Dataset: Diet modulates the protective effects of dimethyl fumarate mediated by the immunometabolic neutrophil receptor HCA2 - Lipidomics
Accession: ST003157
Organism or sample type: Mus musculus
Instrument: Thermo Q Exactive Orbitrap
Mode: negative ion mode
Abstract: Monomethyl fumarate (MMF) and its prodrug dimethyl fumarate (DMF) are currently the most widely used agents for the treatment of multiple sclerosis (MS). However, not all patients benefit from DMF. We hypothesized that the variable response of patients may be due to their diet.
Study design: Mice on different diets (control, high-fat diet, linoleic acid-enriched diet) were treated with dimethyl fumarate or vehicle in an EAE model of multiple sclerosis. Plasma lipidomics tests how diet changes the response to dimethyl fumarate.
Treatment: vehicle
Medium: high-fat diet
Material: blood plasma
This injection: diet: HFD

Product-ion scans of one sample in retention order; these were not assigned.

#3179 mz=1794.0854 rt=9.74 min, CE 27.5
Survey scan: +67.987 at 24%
  135.3677 : 60
  156.0612 : 55
  159.8831 : 54
  223.0028 : 80
  241.0124 : 259
  264.9884 : 66
  283.2652 : 210
  303.2324 : 350
  419.2587 : 92
  581.3097 : 165
  686.4360 : 87
  885.5510 : 999

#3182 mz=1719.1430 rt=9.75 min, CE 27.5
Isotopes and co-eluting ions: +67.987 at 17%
  146.8813 : 30
  152.9971 : 86
  163.0429 : 33
  168.1567 : 35
  192.0512 : 38
  196.7304 : 35
  203.8753 : 37
  223.0017 : 64
  241.0126 : 194
  283.2645 : 300
  284.2684 : 50
  297.0378 : 53
  303.2328 : 342
  304.2359 : 109
  318.5212 : 42
  366.3138 : 46
  373.3380 : 66
  419.2577 : 122
  420.2591 : 52
  581.3113 : 151
  608.5427 : 49
  885.5524 : 999
  886.5581 : 477
  1336.4924 : 62

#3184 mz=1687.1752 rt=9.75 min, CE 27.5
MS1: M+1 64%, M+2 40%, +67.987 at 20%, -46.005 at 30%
  123.5539 : 89
  123.7599 : 98
  149.7072 : 108
  255.2342 : 345
  281.2500 : 428
  285.2604 : 218
  329.2471 : 999
  330.2533 : 230
  431.2520 : 173
  445.2484 : 150
  483.6469 : 179
  589.4728 : 217
  792.5527 : 208
  963.5185 : 193

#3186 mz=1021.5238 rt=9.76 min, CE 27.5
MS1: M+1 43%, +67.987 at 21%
  72.9447 : 110
  78.9207 : 114
  85.8795 : 121
  91.9731 : 450
  118.8558 : 145
  232.0408 : 138
  241.0127 : 296
  279.9669 : 150
  283.2650 : 459
  303.2326 : 514
  419.2585 : 187
  542.2223 : 159
  581.3076 : 208
  885.5469 : 999

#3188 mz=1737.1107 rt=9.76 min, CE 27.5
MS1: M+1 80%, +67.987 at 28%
  146.8853 : 151
  148.9685 : 160
  283.2642 : 457
  303.2339 : 261
  356.3930 : 196
  885.5509 : 999
  1644.7898 : 279

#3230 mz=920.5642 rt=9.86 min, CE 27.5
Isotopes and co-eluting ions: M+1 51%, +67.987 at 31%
  73.9090 : 25
  91.9749 : 138
  112.0006 : 28
  112.9872 : 999
  168.1266 : 27
  179.9466 : 27
  263.9850 : 31
  348.0432 : 30
  395.2774 : 33
  458.1837 : 40
  692.8230 : 32
  792.6069 : 76

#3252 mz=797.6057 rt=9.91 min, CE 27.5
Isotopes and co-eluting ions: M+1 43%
  91.9750 : 32
  168.0446 : 29
  224.0699 : 17
  241.2179 : 343
  287.2857 : 21
  288.2928 : 999
  466.2936 : 39
  737.5827 : 51

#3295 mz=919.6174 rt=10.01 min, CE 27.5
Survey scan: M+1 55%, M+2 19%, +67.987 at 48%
  91.9763 : 224
  103.9477 : 50
  112.9871 : 999
  167.1819 : 53
  314.8362 : 54
  791.6068 : 123

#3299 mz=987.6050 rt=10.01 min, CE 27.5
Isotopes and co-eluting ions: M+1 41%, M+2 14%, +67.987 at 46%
  91.9762 : 469
  100.0140 : 103
  112.9869 : 999
  115.9689 : 107
  308.2536 : 112
  358.1347 : 120
  361.6724 : 116
  566.0533 : 122
  791.6132 : 198
  941.2207 : 123

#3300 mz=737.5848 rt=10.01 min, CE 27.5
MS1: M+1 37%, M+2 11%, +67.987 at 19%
  77.9805 : 65
  91.9730 : 221
  91.9791 : 93
  109.9068 : 62
  116.0761 : 57
  120.9804 : 59
  180.1726 : 65
  230.8290 : 66
  241.2168 : 366
  288.2930 : 999
  302.2559 : 75
  305.7638 : 67
  352.4332 : 72
  359.2171 : 64
  654.1816 : 73

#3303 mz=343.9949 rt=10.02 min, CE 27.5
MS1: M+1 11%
  91.9755 : 535
  145.9899 : 276
  175.1081 : 303
  256.0163 : 414
  292.1416 : 297
  298.9431 : 369
  300.0053 : 999
  343.9949 : 435

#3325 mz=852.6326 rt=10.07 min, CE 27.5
  78.9592 : 145
  88.0719 : 32
  91.9730 : 69
  91.9792 : 41
  122.9863 : 22
  168.0443 : 416
  169.0482 : 22
  224.0696 : 52
  231.2125 : 47
  255.2332 : 604
  281.2486 : 74
  285.2590 : 210
  303.2332 : 193
  329.2487 : 999
  329.2883 : 30
  378.0402 : 20
  430.6885 : 22
  480.3077 : 120
  565.6334 : 21
  791.6049 : 41
  792.6138 : 608

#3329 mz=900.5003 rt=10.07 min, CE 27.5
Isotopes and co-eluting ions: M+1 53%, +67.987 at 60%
  63.8947 : 184
  91.9759 : 910
  152.9971 : 231
  255.2333 : 835
  285.2596 : 231
  329.2480 : 999
  527.0498 : 220

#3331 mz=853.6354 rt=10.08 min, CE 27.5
  78.9594 : 119
  88.0052 : 68
  91.9780 : 193
  115.8904 : 79
  168.0442 : 483
  255.2332 : 936
  256.2365 : 419
  281.2481 : 91
  285.2579 : 233
  286.2624 : 239
  303.2320 : 181
  304.2351 : 196
  329.2485 : 999
  330.2523 : 968
  480.3100 : 120
  547.1393 : 92
  752.0507 : 95
  793.6188 : 626

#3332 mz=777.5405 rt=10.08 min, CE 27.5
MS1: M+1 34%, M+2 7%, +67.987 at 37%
  91.9759 : 289
  241.2177 : 340
  266.9090 : 75
  288.2927 : 999
  438.2629 : 92
  494.3103 : 69
  666.7220 : 92

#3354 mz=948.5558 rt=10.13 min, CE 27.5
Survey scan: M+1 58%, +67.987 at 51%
  68.9419 : 45
  91.9727 : 151
  91.9787 : 101
  112.9872 : 999
  137.9395 : 59
  166.8048 : 52
  223.2151 : 55
  293.0015 : 56
  665.9120 : 62

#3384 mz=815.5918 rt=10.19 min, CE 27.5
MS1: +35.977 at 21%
  57.9007 : 97
  58.0307 : 101
  84.0028 : 111
  91.9763 : 999
  158.0073 : 111
  198.2377 : 119
  303.2329 : 415
  304.2359 : 628
  305.2387 : 467
  306.2427 : 194
  346.9685 : 110
  385.3237 : 113
  401.3027 : 148
  426.2721 : 140
  437.8582 : 131
  468.3345 : 152
  687.0291 : 162

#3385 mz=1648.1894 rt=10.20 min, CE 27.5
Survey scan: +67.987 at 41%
  120.4197 : 136
  181.6271 : 149
  254.2066 : 204
  255.2344 : 401
  302.7932 : 221
  303.2340 : 999
  311.7732 : 188
  325.1100 : 205
  331.2646 : 890
  369.9730 : 210
  794.5778 : 337
  990.6191 : 258
  1046.1484 : 290
  1088.2589 : 300
  1283.6975 : 279
  1298.3231 : 372

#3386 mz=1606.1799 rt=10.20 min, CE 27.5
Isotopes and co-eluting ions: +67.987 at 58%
  131.1200 : 95
  134.7625 : 105
  140.5152 : 103
  205.8882 : 135
  295.1743 : 132
  303.2328 : 999
  304.2361 : 317
  482.9176 : 186
  752.5731 : 224
  753.5746 : 181

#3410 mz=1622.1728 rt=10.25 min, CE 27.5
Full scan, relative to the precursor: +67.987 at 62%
  123.1888 : 187
  186.9848 : 162
  190.0738 : 162
  223.7156 : 190
  255.2342 : 411
  282.2567 : 197
  303.2333 : 999
  331.2647 : 755
  465.1193 : 232
  572.4183 : 271
  752.5539 : 295
  810.7512 : 308
  1331.8252 : 349

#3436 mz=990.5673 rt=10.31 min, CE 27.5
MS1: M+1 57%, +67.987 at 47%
  91.9748 : 383
  104.1438 : 75
  112.9871 : 999
  231.0354 : 90
  399.9966 : 89
  699.9763 : 102

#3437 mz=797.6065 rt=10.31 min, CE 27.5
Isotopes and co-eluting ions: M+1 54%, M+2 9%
  89.9792 : 52
  91.9717 : 82
  91.9770 : 175
  206.1060 : 74
  241.2177 : 331
  288.2923 : 999
  303.2334 : 96

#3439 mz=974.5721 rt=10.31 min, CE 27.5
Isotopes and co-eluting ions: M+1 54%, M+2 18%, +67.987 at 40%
  91.9748 : 999
  112.9873 : 971
  155.1289 : 241
  191.9355 : 253
  400.4223 : 270
  833.5956 : 261
  928.8469 : 302

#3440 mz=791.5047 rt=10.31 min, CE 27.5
  68.9725 : 159
  91.9750 : 999
  107.0932 : 147
  128.1233 : 176
  235.8823 : 169
  256.2389 : 201
  281.2486 : 311
  303.2324 : 888
  304.2376 : 599
  329.2505 : 285
  330.2536 : 315
  418.2633 : 198
  621.2685 : 185

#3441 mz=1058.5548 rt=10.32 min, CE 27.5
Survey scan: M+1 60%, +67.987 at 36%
  91.9743 : 999
  112.9867 : 875
  191.0674 : 209
  313.0092 : 177
  316.7403 : 200
  775.8737 : 215
  820.8317 : 204
  932.1832 : 201

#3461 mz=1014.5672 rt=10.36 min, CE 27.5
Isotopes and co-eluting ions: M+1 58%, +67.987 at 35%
  91.9742 : 146
  112.9871 : 999
  202.9340 : 31
  496.2643 : 34

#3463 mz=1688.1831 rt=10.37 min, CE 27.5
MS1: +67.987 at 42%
  119.0769 : 111
  119.6939 : 149
  157.0096 : 120
  208.6835 : 156
  232.1278 : 161
  255.2328 : 240
  276.9985 : 175
  283.2658 : 226
  327.2336 : 460
  331.2660 : 999
  378.7810 : 225
  446.3300 : 196
  510.4023 : 185
  894.0582 : 225
  1624.4784 : 239

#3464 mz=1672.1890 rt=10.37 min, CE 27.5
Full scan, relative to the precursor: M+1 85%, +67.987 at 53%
  134.5242 : 216
  135.5629 : 193
  140.3805 : 220
  164.4702 : 234
  165.9408 : 259
  169.2656 : 212
  191.6739 : 226
  211.2365 : 268
  283.2659 : 527
  303.2349 : 999
  327.2332 : 785
  818.5684 : 580
  909.3471 : 438
  1656.0535 : 430

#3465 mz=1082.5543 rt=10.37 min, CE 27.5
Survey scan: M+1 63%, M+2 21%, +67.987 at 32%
  91.9725 : 201
  91.9788 : 162
  112.9869 : 999
  116.9705 : 71
  180.9741 : 74
  324.3257 : 63
  359.9230 : 69
  386.7043 : 75
  515.3685 : 71
  808.3911 : 75
  936.3268 : 88
  1051.7831 : 86

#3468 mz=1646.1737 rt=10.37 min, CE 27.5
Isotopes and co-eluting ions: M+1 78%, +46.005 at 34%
  115.9668 : 277
  124.2309 : 234
  125.1915 : 237
  127.7257 : 254
  140.8025 : 306
  167.0200 : 311
  171.7160 : 323
  186.1362 : 356
  203.9220 : 334
  303.2319 : 999
  382.3802 : 457
  439.3033 : 460
  504.4527 : 442
  743.8036 : 428
  752.5694 : 561
  757.1967 : 477
  881.1246 : 509
  955.2828 : 505
